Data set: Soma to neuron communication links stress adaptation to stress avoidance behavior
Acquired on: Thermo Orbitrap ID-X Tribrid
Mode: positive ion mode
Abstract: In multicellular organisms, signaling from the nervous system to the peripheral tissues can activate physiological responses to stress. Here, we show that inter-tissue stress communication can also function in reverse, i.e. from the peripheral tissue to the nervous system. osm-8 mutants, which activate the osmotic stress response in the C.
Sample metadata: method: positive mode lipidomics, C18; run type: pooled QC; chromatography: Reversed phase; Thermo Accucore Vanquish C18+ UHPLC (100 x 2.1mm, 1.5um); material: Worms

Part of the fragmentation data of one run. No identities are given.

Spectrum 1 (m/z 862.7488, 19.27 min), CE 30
Dominant [over 50%]: 93.0696 95.0856 107.0853 109.1012 121.1014 131.0859 133.1010 161.1335 184.0739 543.4413.

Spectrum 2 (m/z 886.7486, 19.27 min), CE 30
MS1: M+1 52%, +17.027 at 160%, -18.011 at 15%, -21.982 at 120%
Dominant [over 50%]: 184.0731. Minor [up to 15%]: 114.0086 127.9522 175.1496 434.4863.

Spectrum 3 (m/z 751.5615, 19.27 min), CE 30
Dominant [over 50%]: 88.1118. Intermediate [15 to 50%]: 89.1154. Minor [up to 15%]: 87.9269 132.9273 493.4169 506.4298 507.4293 521.4396.

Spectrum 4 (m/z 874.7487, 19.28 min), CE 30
Dominant [over 50%]: 93.0701 95.0852 105.0695 117.0694 119.0858 121.1012 131.0858 133.1019 135.1169 201.1649.

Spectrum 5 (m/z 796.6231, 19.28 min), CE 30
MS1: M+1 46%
Dominant [over 50%]: 796.6214. Intermediate [15 to 50%]: 95.0854 196.0606 264.1233 421.4078.

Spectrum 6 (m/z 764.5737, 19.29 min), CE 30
Dominant [over 50%]: 102.1274. Minor [up to 15%]: 171.9289 187.0352 220.8550 277.8160.

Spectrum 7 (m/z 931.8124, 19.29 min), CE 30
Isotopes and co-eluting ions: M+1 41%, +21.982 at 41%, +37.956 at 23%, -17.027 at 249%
Dominant [over 50%]: 121.1010 217.1095 282.1428 426.1494 820.5705.

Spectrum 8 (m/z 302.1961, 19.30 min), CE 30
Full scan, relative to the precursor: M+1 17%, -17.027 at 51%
Dominant [over 50%]: 50.0548 59.3242 61.7332 66.4361 85.1932 238.6884 241.4825 263.2439.

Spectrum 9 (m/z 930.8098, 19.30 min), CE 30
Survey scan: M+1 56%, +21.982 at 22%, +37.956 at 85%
Dominant [over 50%]: 120.0814 289.9317 424.8122 483.6586.

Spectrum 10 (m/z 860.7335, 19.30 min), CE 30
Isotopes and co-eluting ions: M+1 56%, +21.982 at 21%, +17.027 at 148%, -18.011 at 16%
Dominant [over 50%]: 184.0736. Intermediate [15 to 50%]: 102.9535 109.1007 113.1140 119.8612 135.1172 344.9783 383.4349 479.1819 842.1008.

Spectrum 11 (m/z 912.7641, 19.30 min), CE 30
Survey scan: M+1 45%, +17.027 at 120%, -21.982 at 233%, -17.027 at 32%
Dominant [over 50%]: 184.0731. Intermediate [15 to 50%]: 575.4998. Minor [up to 15%]: 100.8585 109.1009 114.9019 446.9833 610.8053 710.3476.

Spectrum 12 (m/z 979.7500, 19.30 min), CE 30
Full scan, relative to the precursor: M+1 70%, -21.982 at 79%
Dominant [over 50%]: 184.0746 340.0868 759.7428 929.7081.

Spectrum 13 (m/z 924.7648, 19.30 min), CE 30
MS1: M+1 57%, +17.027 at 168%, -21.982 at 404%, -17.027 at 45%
Dominant [over 50%]: 184.0727. Intermediate [15 to 50%]: 197.8907 623.4046.

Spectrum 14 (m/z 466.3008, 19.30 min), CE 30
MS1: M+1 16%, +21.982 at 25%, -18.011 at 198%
Dominant [over 50%]: 88.1119 97.0641 133.1485 142.8645 161.2004.

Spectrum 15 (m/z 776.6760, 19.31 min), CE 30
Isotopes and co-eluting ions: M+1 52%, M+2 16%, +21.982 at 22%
Dominant [over 50%]: 89.0598 163.0182 184.0736 599.4250.

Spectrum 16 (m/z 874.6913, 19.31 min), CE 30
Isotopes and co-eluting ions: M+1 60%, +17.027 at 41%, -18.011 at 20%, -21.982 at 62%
Dominant [over 50%]: 93.0696 95.0853 101.8512 107.0858 133.1008 175.1483 179.1446 184.0738 533.6988 589.4850.

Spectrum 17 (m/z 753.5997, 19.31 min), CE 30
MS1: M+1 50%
Dominant [over 50%]: 753.6002. Minor [up to 15%]: 83.0855 121.1015 184.0740 476.5276 491.4059 505.4260 512.6912 513.3931 527.4083.

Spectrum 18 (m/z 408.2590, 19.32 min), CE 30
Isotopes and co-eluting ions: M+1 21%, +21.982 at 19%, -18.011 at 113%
Dominant [over 50%]: 59.2235 67.4815 88.1117 112.8920 203.9258.

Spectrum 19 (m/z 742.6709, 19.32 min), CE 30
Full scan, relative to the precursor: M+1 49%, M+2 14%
Dominant [over 50%]: 88.1119 90.9222 413.7880 432.4961 729.5085.

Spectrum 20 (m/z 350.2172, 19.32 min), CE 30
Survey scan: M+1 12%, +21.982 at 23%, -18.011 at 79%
Dominant [over 50%]: 51.2565 61.4795 86.7550 198.3523 252.3948.

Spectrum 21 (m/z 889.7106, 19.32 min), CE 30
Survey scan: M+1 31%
Dominant [over 50%]: 93.0695 95.0854 107.0855 117.0705 121.1011 131.0850 133.1011 135.1172 184.0736 570.4571.

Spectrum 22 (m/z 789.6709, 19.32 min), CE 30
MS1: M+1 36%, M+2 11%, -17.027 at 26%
Dominant [over 50%]: 184.0733. Intermediate [15 to 50%]: 203.3785 332.0271.

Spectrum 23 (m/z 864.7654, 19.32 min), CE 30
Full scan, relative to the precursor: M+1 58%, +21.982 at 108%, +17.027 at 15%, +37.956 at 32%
Dominant [over 50%]: 105.9874 106.0374 109.1008 134.8388 149.1323 184.0743 241.3039 249.0815 549.4951.

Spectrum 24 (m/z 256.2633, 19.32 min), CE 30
Dominant [over 50%]: 256.2627. Intermediate [15 to 50%]: 194.0102. Minor [up to 15%]: 62.8979 77.0937 144.1879 175.1106 229.9337 232.2738.

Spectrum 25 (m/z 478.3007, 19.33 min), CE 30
Dominant [over 50%]: 88.1118. Minor [up to 15%]: 53.1081 62.0474 85.6923 110.8271 134.3831 262.3394.

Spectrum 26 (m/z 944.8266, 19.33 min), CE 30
Dominant [over 50%]: 127.0034 522.0521 539.3379 674.5701 852.4481.

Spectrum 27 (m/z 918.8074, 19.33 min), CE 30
Dominant [over 50%]: 121.1017 126.8339 152.0815 291.1508.

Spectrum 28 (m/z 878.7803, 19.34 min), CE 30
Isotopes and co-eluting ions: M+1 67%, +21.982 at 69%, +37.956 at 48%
Dominant [over 50%]: 95.0854 561.4895 563.5030 601.5212. Intermediate [15 to 50%]: 124.8293 136.0305 755.0634.

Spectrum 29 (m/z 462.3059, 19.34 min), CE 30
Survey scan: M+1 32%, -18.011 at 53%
Dominant [over 50%]: 88.1119. Intermediate [15 to 50%]: 56.5759 58.2656 84.8114 102.1279.

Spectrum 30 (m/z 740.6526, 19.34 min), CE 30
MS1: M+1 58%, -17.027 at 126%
Dominant [over 50%]: 90.4605 211.8808 228.4818 260.6836.

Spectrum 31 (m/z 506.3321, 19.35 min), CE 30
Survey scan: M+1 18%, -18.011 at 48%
Dominant [over 50%]: 88.1120. Intermediate [15 to 50%]: 99.0440. Minor [up to 15%]: 55.0554 102.1276.

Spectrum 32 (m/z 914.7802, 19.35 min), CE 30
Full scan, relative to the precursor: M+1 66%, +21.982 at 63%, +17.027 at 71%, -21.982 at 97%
Dominant [over 50%]: 184.0728 276.0110. Intermediate [15 to 50%]: 121.1010 146.8873 147.1174.

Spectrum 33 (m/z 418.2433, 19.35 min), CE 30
Dominant [over 50%]: 88.1120. Intermediate [15 to 50%]: 74.0962 80.3210 120.0328 167.2753.

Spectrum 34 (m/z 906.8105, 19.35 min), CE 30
Dominant [over 50%]: 95.0855 135.1168 329.0988 543.0100.

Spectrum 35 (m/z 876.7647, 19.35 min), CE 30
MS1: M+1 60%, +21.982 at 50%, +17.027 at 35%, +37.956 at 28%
Dominant [over 50%]: 573.4886 587.5056. Intermediate [15 to 50%]: 95.0857 109.1019 184.0729 561.4888.

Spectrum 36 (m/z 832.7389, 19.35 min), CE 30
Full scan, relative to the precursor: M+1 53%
Dominant [over 50%]: 102.1278 184.0732. Intermediate [15 to 50%]: 132.8785 294.2391.

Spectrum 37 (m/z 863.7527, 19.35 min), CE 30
Dominant [over 50%]: 95.0855 109.1012 544.4470 549.4896 550.4896. Intermediate [15 to 50%]: 119.0857 121.1012 123.1166 131.0855 159.1170.

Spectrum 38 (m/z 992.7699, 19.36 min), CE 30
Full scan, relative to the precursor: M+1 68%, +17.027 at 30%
Dominant [over 50%]: 186.9751 282.2781 368.9355 842.3107 968.2961.

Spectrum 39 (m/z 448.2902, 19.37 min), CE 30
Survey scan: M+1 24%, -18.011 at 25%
Dominant [over 50%]: 88.1118. Intermediate [15 to 50%]: 102.1280. Minor [up to 15%]: 69.3438.

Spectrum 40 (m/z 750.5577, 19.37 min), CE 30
Dominant [over 50%]: 88.1119. Minor [up to 15%]: 83.0856 121.1017 366.6724 506.4310 507.4374.

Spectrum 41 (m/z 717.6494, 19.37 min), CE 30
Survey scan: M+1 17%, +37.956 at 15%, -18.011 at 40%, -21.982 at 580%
Dominant [over 50%]: 717.6566. Minor [up to 15%]: 156.8226 213.0747 231.1630 381.8359 405.1462.

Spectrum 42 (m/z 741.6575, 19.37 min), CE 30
Dominant [over 50%]: 127.9922 358.3212 420.0194.

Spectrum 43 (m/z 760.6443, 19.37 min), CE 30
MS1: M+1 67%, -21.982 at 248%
Dominant [over 50%]: 81.0701 89.0595 121.1013 133.0862 184.0744 297.2439 325.2709 475.3786 503.4078 519.4461.

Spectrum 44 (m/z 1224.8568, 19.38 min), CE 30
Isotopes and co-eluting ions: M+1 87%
Dominant [over 50%]: 156.6981 160.7395 574.8994.

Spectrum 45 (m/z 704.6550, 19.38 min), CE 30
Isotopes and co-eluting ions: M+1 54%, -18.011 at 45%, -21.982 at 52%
Dominant [over 50%]: 88.1118 200.8473 352.4304 616.1108.

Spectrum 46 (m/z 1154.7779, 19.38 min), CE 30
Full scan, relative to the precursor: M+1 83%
Dominant [over 50%]: 214.1225 307.3451 615.0569 792.5701.

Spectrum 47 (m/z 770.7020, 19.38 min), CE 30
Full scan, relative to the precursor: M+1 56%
Dominant [over 50%]: 88.1120. Intermediate [15 to 50%]: 188.9104 211.0978 221.0592 326.9243.

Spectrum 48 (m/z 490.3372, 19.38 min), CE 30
Dominant [over 50%]: 88.1117. Intermediate [15 to 50%]: 52.9970 59.0604 117.6464 183.3278.

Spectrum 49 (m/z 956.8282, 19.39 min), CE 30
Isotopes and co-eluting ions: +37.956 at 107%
Dominant [over 50%]: 549.4901 563.5024. Intermediate [15 to 50%]: 251.0941 287.2322 797.2410.

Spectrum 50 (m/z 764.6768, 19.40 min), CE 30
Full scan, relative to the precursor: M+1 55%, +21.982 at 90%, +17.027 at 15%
Dominant [over 50%]: 102.1275. Minor [up to 15%]: 484.9932 548.0288.

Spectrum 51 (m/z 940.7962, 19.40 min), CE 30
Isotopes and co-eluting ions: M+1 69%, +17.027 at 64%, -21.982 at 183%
Dominant [over 50%]: 603.5345. Intermediate [15 to 50%]: 109.1004 126.0320 130.1213 134.8900 746.7092.

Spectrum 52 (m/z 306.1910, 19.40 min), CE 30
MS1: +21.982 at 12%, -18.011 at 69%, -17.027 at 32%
Dominant [over 50%]: 56.3347 66.8478 77.7508 209.2229 242.8998.

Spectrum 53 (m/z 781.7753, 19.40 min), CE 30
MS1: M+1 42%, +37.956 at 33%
Dominant [over 50%]: 88.1120. Intermediate [15 to 50%]: 118.1229 184.0718 294.8133.

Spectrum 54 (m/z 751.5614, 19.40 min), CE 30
Dominant [over 50%]: 88.1119. Minor [up to 15%]: 83.9239 89.1154 109.1000 219.9212 240.8907.

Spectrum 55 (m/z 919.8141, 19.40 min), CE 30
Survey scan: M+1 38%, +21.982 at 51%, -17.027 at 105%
Dominant [over 50%]: 142.8914 250.0094 589.5224. Intermediate [15 to 50%]: 272.1065.

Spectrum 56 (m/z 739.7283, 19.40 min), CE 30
Dominant [over 50%]: 197.0815. Intermediate [15 to 50%]: 88.1120 164.1586 198.9524 532.4888.

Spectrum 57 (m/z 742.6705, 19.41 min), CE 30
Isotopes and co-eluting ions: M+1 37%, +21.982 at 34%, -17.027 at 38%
Dominant [over 50%]: 80.3263 80.7418 104.0060 117.2607 545.9695.

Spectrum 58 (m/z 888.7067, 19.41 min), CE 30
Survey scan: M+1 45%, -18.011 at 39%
Dominant [over 50%]: 95.0856 109.1011 119.0857 131.0856 133.1004 135.1172 161.1329 184.0739 569.4559 575.4993.

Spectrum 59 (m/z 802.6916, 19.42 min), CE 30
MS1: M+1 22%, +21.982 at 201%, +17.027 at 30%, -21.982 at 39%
Dominant [over 50%]: 88.1116 91.7549 107.7938 109.5600 113.2835 147.6225 184.0739 562.2554.

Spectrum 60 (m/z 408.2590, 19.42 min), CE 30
Dominant [over 50%]: 97.0649 115.0740 195.1224 295.8451.

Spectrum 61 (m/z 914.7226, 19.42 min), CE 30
Dominant [over 50%]: 107.0854 109.1009 121.1012 131.0856 133.1007 135.1171 577.5201 595.4674 601.5173. Intermediate [15 to 50%]: 201.1643.

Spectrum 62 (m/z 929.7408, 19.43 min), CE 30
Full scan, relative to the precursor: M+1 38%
Dominant [over 50%]: 107.0850 137.0329 138.9028 267.2043 568.2517 749.2307.

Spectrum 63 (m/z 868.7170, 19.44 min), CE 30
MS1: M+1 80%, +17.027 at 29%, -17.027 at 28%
Dominant [over 50%]: 146.2448 147.7796 259.5797 463.3108 868.7056.

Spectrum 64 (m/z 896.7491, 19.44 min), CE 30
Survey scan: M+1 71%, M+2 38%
Dominant [over 50%]: 102.1275. Intermediate [15 to 50%]: 896.7385. Minor [up to 15%]: 184.0740 245.2561 253.2298 280.7993 321.2426 627.4996 642.0623 759.9175.

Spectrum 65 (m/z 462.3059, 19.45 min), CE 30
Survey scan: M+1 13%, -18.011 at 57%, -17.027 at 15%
Dominant [over 50%]: 88.1119 102.1276. Minor [up to 15%]: 56.5538 64.3162 98.7339 122.6057 397.2732.

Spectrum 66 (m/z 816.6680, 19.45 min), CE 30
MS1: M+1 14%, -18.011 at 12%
Dominant [over 50%]: 184.0736 197.0800 198.0833 199.0866. Intermediate [15 to 50%]: 108.0897 109.1008 269.8674 272.1009.

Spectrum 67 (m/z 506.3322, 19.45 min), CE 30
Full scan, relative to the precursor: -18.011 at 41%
Dominant [over 50%]: 88.1119. Intermediate [15 to 50%]: 102.1279. Minor [up to 15%]: 259.0902 262.2385.

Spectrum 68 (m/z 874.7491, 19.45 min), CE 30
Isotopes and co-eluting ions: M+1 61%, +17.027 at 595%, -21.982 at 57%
Dominant [over 50%]: 117.0388 184.0740 277.2178. Intermediate [15 to 50%]: 132.0927.

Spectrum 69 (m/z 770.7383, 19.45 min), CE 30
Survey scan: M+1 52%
Dominant [over 50%]: 88.1121. Intermediate [15 to 50%]: 184.0738 233.1506 380.9505 381.1992 494.3003 547.9178.

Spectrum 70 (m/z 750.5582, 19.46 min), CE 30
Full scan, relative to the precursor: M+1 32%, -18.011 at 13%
Dominant [over 50%]: 88.1119. Minor [up to 15%]: 102.1280 109.1011 506.4357 520.4438 521.4430.

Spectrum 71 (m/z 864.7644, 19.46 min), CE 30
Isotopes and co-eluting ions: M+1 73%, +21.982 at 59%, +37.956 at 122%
Dominant [over 50%]: 95.0858 109.1013 547.4720 561.4921 575.5029 589.5225 603.5383. Intermediate [15 to 50%]: 121.1014 173.0428 377.9708.

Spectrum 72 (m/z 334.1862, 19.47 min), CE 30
Dominant [over 50%]: 57.4465 57.8615 97.0645 101.0597 185.2861.

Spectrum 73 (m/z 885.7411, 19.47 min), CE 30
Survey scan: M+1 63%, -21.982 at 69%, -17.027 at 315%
Dominant [over 50%]: 115.9907 184.0724 223.8041 520.3512 655.6476 693.2610 885.7399.

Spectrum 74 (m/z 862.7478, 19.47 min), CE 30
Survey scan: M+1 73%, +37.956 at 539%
Dominant [over 50%]: 95.0855 109.1013 123.1168 184.0736 534.9889 549.4822 575.5046 577.4903 603.5311.

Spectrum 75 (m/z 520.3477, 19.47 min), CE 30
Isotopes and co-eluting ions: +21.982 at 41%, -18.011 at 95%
Dominant [over 50%]: 88.1119 102.1276. Intermediate [15 to 50%]: 74.0965 387.6813.

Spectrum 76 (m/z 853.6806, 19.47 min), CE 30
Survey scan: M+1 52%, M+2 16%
Dominant [over 50%]: 95.0855 97.1015 149.1325.

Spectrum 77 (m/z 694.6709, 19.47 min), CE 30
Dominant [over 50%]: 250.2530. Intermediate [15 to 50%]: 88.1122 107.0876 264.2695 278.2865 357.8354 380.8161 467.7003.

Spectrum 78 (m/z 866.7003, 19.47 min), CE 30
Dominant [over 50%]: 100.7449 145.7915 339.7406 866.6920. Intermediate [15 to 50%]: 118.3243.

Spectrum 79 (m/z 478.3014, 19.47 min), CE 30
Dominant [over 50%]: 88.1118. Minor [up to 15%]: 64.5633 70.5482 76.4859 80.2553 101.4736 207.9626 243.8668 457.5912.

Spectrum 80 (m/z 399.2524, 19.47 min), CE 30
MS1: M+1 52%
Dominant [over 50%]: 88.1119. Intermediate [15 to 50%]: 64.9056 197.0797 201.8847 269.0019.

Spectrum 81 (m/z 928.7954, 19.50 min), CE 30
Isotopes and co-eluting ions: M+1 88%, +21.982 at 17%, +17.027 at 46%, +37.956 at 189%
Dominant [over 50%]: 173.1353 184.0742 257.9777 317.1231 617.0284.

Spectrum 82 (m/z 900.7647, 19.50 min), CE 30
Dominant [over 50%]: 95.0854 121.1011 131.0855 135.1169 173.1331 184.0737 201.1643 297.2428 563.5023 581.4591.

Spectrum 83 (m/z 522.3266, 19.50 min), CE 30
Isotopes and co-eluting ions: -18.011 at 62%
Dominant [over 50%]: 88.1118. Intermediate [15 to 50%]: 78.9655 81.0924 96.9919 172.8051 213.1742 221.9135.

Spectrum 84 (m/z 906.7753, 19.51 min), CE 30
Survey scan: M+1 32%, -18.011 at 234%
Dominant [over 50%]: 195.2395.

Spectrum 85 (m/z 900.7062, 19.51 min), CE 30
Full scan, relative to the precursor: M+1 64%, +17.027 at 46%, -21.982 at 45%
Dominant [over 50%]: 95.0854 117.0692 119.0856 121.1009 184.0733 201.1637 297.2413 325.2738. Intermediate [15 to 50%]: 173.1326 581.4568.

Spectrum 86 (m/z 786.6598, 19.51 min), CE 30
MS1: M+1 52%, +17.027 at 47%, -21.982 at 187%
Dominant [over 50%]: 88.1118 95.0857 121.1010 184.0725 521.4582. Intermediate [15 to 50%]: 135.1177 149.1326 289.0610 527.4066 547.4760.

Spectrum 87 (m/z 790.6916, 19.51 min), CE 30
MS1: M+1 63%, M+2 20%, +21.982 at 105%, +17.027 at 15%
Dominant [over 50%]: 133.0854 184.0737. Intermediate [15 to 50%]: 89.0599 98.0245 246.1874 433.3517 447.7532 505.1767 744.5319.

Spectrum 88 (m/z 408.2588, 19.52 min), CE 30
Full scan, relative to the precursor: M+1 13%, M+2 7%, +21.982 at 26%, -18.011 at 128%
Dominant [over 50%]: 88.1119 133.0854 195.1242 214.0588 214.0846 322.8948 365.2119.

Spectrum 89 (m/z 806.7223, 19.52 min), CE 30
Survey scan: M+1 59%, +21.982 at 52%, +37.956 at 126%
Dominant [over 50%]: 88.1119. Intermediate [15 to 50%]: 184.0742 440.1978. Minor [up to 15%]: 148.8446.

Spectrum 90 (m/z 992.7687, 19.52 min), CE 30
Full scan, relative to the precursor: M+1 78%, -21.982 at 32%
Dominant [over 50%]: 115.5909 145.3979 165.9248 210.6635 393.5730 395.8116.

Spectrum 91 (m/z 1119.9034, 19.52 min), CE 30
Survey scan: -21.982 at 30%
Dominant [over 50%]: 172.0607 196.7222 308.9832 625.5164.

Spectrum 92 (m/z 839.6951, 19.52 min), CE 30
Dominant [over 50%]: 93.0699 95.0856 107.0856 109.1015 121.1010 135.1168 184.0728 197.0808 520.4460. Intermediate [15 to 50%]: 149.1333.

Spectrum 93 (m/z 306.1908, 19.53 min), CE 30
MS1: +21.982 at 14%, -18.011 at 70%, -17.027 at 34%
Dominant [over 50%]: 50.9011 131.3882 196.4799 284.6346 288.5331.

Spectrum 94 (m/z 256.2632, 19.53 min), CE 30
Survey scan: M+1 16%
Dominant [over 50%]: 256.2633. Minor [up to 15%]: 50.4852 52.7840 75.1509 76.8843 79.4549 168.7082.

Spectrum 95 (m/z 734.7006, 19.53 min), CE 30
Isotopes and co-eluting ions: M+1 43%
Dominant [over 50%]: 88.1119 235.8065 340.8129 368.3346 620.4811.

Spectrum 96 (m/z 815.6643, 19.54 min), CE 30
Dominant [over 50%]: 93.3968 95.2156 154.4042 184.0721 569.8675 747.9542.

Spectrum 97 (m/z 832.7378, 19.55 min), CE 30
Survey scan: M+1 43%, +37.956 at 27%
Dominant [over 50%]: 88.1120 102.1279 184.0738. Intermediate [15 to 50%]: 204.8132 336.8052 691.6647 707.9234 742.4852.

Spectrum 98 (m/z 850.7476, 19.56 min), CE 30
Dominant [over 50%]: 95.0854 121.1012 531.4399 537.4854 591.5101. Intermediate [15 to 50%]: 135.1170 149.1323 551.4664 585.4966 589.5218.

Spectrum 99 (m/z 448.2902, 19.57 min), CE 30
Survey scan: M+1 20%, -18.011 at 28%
Dominant [over 50%]: 88.1118. Intermediate [15 to 50%]: 59.0602 102.1276.

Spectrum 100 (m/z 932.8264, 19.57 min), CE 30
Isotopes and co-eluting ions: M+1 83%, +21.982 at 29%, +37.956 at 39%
Dominant [over 50%]: 109.1011 603.5345. Intermediate [15 to 50%]: 261.2210 601.4977.

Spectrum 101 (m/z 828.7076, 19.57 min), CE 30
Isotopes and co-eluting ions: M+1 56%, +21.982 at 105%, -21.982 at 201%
Dominant [over 50%]: 126.5714 180.4361 184.0732 224.3153 224.3768 534.1732.

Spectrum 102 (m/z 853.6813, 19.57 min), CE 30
Dominant [over 50%]: 167.9889 294.8533 563.5013 725.7310.

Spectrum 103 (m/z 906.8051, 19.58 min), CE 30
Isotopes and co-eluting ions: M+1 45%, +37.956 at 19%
Dominant [over 50%]: 287.2369 589.5183 591.5175 602.5235 603.5312. Intermediate [15 to 50%]: 109.1008 284.2144 339.2859 590.5266 612.7138.

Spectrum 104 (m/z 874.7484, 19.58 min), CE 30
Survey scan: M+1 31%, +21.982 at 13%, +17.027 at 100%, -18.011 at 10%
Dominant [over 50%]: 161.0304 184.0740 383.3376 644.3600.

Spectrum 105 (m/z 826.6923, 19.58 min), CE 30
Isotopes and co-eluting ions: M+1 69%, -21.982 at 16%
Dominant [over 50%]: 93.0692 95.0857 102.0435 119.0849 121.1012 133.1014 135.1172 137.8881 149.1329 184.0749.

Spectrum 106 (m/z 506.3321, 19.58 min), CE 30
Dominant [over 50%]: 88.1119. Intermediate [15 to 50%]: 63.9849. Minor [up to 15%]: 328.6737 439.3166.

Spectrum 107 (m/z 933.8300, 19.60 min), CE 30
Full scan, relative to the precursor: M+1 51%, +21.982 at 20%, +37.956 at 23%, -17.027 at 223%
Dominant [over 50%]: 156.9076 280.2765 298.7725 727.3784.

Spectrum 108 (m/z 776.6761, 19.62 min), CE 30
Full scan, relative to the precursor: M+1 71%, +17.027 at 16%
Dominant [over 50%]: 89.0595 102.1276 133.0856 145.8987 184.0737 196.8621 310.3254 645.9072.

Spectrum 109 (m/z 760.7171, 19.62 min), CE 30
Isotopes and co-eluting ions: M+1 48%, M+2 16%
Dominant [over 50%]: 88.1119. Minor [up to 15%]: 89.0595 184.0734 236.6079.

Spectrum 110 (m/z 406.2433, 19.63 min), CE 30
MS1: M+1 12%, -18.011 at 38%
Dominant [over 50%]: 88.1120. Intermediate [15 to 50%]: 59.0604 71.0874 101.0590 102.1277 347.8187 401.1036.

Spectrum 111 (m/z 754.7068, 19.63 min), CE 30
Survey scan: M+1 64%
Dominant [over 50%]: 88.1118 123.0803. Intermediate [15 to 50%]: 186.9624.

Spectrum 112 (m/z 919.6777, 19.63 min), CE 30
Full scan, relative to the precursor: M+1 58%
Dominant [over 50%]: 919.6853. Intermediate [15 to 50%]: 617.4503 665.4578. Minor [up to 15%]: 109.1026 228.8105 256.7481 412.6762.

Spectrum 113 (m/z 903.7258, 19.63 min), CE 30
Dominant [over 50%]: 95.0858 109.1011 117.0699 119.0853 131.0856 184.0737 584.4750 587.5032 589.5236 601.5239.

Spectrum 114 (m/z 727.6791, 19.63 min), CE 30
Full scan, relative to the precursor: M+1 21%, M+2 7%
Dominant [over 50%]: 81.0699 95.0854 109.1011 303.2313. Intermediate [15 to 50%]: 111.1168 123.1169 147.1167 286.2248 333.8690 709.6930.

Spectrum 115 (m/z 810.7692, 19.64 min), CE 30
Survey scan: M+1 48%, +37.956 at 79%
Dominant [over 50%]: 102.1276. Intermediate [15 to 50%]: 184.0731 270.8646 303.1641 433.1759. Minor [up to 15%]: 507.4223.

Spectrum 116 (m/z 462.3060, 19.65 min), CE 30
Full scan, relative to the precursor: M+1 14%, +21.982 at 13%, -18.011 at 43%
Dominant [over 50%]: 88.1122 102.1278. Intermediate [15 to 50%]: 87.5496 133.1835 373.7785.

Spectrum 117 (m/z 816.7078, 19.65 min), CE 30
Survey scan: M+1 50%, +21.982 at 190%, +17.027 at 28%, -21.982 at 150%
Dominant [over 50%]: 86.2037 102.2004 184.0746 410.9541.

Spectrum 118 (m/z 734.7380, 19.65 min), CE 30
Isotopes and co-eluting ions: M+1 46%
Dominant [over 50%]: 102.1279. Intermediate [15 to 50%]: 90.3146 100.7177 120.3506 163.7885 551.6966.
